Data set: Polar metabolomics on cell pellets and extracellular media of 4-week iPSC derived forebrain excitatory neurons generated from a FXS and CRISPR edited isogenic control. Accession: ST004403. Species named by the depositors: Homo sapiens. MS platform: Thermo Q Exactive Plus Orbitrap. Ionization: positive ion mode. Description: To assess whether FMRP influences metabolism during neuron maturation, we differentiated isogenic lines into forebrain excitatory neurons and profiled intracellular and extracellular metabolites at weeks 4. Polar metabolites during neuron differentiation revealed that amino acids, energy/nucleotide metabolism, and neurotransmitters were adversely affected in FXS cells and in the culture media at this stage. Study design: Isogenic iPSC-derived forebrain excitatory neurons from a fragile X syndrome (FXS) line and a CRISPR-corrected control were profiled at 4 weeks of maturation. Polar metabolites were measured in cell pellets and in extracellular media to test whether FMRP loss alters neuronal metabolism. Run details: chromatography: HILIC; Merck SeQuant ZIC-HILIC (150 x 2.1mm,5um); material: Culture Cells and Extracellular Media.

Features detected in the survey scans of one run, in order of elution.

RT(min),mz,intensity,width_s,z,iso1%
1.58,211.144,2.2e4,22,-,-
1.60,146.060,3.3e4,38,-,-
1.60,392.287,3.0e4,10,-,-
1.60,189.123,2.8e4,25,-,-
1.62,482.405,2.9e4,9,-,-
1.62,196.108,2.6e4,16,-,-
1.62,264.196,2.2e4,9,-,-
1.62,214.180,2.1e4,13,-,-
1.65,167.107,3.9e4,20,-,-
1.65,280.163,3.3e4,16,-,-
1.65,322.910,3.0e4,42,-,-
1.65,206.025,3.0e4,9,-,-
1.65,254.175,2.8e4,34,-,-
1.65,212.085,2.6e4,10,-,-
1.65,162.113,2.3e4,16,-,-
1.67,94.046,5.2e4,52,-,-
1.67,200.165,3.6e4,51,-,-
1.67,232.119,2.3e4,16,-,-
1.70,112.087,5.4e5,28,-,-
1.70,195.113,3.7e4,16,-,-
1.70,74.080,3.5e4,13,-,-
1.70,140.959,3.2e4,32,-,-
1.70,122.060,3.1e4,17,-,-
1.70,253.191,2.8e4,16,-,-
1.70,173.082,2.5e4,13,-,-
1.72,117.147,1.1e5,44,-,-
1.72,297.243,3.4e4,17,-,-
1.72,139.062,2.9e4,13,-,-
1.72,222.098,2.9e4,15,-,-
1.72,133.101,2.8e4,33,-,-
1.72,551.631,2.7e4,13,-,-
1.75,228.123,4.0e4,28,-,-
1.75,310.201,2.6e4,35,-,-
1.77,137.059,2.7e4,13,-,-
1.77,272.258,2.5e4,17,-,-
1.79,211.181,1.9e5,49,-,-
1.79,185.201,1.0e5,25,-,-
1.79,125.038,3.8e4,13,-,-
1.79,103.132,3.1e4,26,-,-
1.79,129.055,2.9e4,7,-,-
